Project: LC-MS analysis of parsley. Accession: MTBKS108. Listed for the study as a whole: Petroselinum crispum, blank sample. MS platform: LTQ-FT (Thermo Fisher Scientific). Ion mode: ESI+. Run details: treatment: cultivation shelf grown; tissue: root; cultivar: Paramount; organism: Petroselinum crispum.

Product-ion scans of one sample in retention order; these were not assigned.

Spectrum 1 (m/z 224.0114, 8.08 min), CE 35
m/z;Int.
93.0335;21
98.8722;33
109.0161;45
122.8984;33
135.0181;49
152.1627;157
153.1216;145
159.8246;48
163.0835;39
163.8124;42
164.9317;178
168.0739;34
177.2086;99
178.0745;52
179.8671;62
182.9551;999
190.8219;23
194.9807;159
196.1045;42
201.0963;47
205.0967;185
206.1341;306
207.0831;647
207.9770;367
209.0677;121
209.9182;131

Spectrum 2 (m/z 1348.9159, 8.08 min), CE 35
m/z;Int.
1291.9062;766
1331.2683;999

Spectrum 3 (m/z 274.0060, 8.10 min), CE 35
m/z;Int.
121.0603;56
135.0913;40
143.1397;108
156.8983;35
162.8842;73
171.1328;46
176.9174;42
184.1587;44
185.1251;37
190.9412;118
199.2532;75
203.0417;44
208.2239;64
214.0047;33
215.0955;48
216.0919;63
226.2417;46
228.1785;191
230.0627;75
231.0938;73
232.8051;999
237.9047;140
244.1339;37
253.2996;132
255.1642;670
256.2055;737
262.0162;44
263.1406;31

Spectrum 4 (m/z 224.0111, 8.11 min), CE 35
m/z;Int.
152.0995;75
153.0103;64
154.1393;38
159.8283;21
161.9998;31
164.9405;97
167.1027;46
177.1770;48
178.0885;52
181.1659;35
182.8639;999
192.7878;22
194.1123;41
195.0170;22
195.9766;121
200.9719;68
206.2299;276
207.0095;390
208.0709;426
209.0430;65
209.9940;25

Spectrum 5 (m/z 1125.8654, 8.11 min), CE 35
m/z;Int.
893.9398;862
994.2893;999

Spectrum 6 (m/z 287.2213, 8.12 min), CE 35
m/z;Int.
118.8379;59
125.0362;160
158.9713;203
161.1123;50
162.8951;77
164.9750;79
173.1546;67
175.2123;51
186.9708;126
188.8286;138
192.9007;88
198.9229;273
201.1011;57
202.0168;110
203.0415;999
217.2686;124
223.2303;67
224.1317;51
224.9009;464
227.0932;286
229.1890;68
241.1207;231
244.8333;81
245.9601;931
254.7494;80
259.1586;282
263.8788;219
269.0295;979

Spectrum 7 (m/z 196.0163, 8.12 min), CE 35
m/z;Int.
84.0458;35
109.9240;34
138.0833;999
139.0638;186
151.0723;91
151.9695;146
154.9373;970
161.1832;22
167.9517;70
172.8480;57
174.8760;21
178.0236;153
186.8875;22

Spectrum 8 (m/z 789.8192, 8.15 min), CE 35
m/z;Int.
547.0200;550
715.1653;168
743.6519;100
746.8868;226
761.6430;999
771.9316;158

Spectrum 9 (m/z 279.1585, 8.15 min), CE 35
m/z;Int.
145.1202;22
149.0497;448
160.8834;25
166.9746;866
179.1054;36
201.1253;88
204.9857;999
207.0597;31
220.1236;20
221.0128;36
223.0366;89
233.0733;163
233.8026;50
235.1736;30
237.2535;44
237.9484;276
239.1148;40
243.2019;23
248.2747;47
251.0057;40
261.0274;507
261.8589;26

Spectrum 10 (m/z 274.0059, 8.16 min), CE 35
m/z;Int.
109.1328;42
130.0352;96
139.1588;110
149.1889;46
149.9708;52
162.1894;55
180.1778;56
185.0070;41
188.0988;78
196.0260;46
203.1535;88
214.8979;136
217.1153;212
228.0695;150
230.0803;48
231.0450;123
232.1960;134
232.9135;999
237.1242;142
243.8932;92
245.2128;118
246.1837;256
250.8975;105
251.7829;92
254.1449;113
255.2725;574
256.1407;730
258.1593;44

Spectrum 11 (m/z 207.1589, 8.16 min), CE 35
m/z;Int.
88.9175;275
106.9985;41
109.0733;22
123.0108;45
133.0726;573
145.0827;366
147.0546;45
148.9765;31
150.9742;999
161.0799;104
165.0560;57
166.0271;35
174.9361;24
176.0632;61
179.1102;55
189.0428;408
191.0594;23
192.2299;57
194.9674;35

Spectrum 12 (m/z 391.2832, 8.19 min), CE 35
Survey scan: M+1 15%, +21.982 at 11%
m/z;Int.
149.0358;999
149.9922;262
166.8980;247
168.0185;82
179.1602;36
260.0340;27
260.7633;55
279.1337;50
280.1448;190
302.9644;29
330.2207;40
333.9974;21
346.1725;95
349.3513;45
351.0342;72
361.9179;55
367.0364;24
372.1428;87
373.9081;151
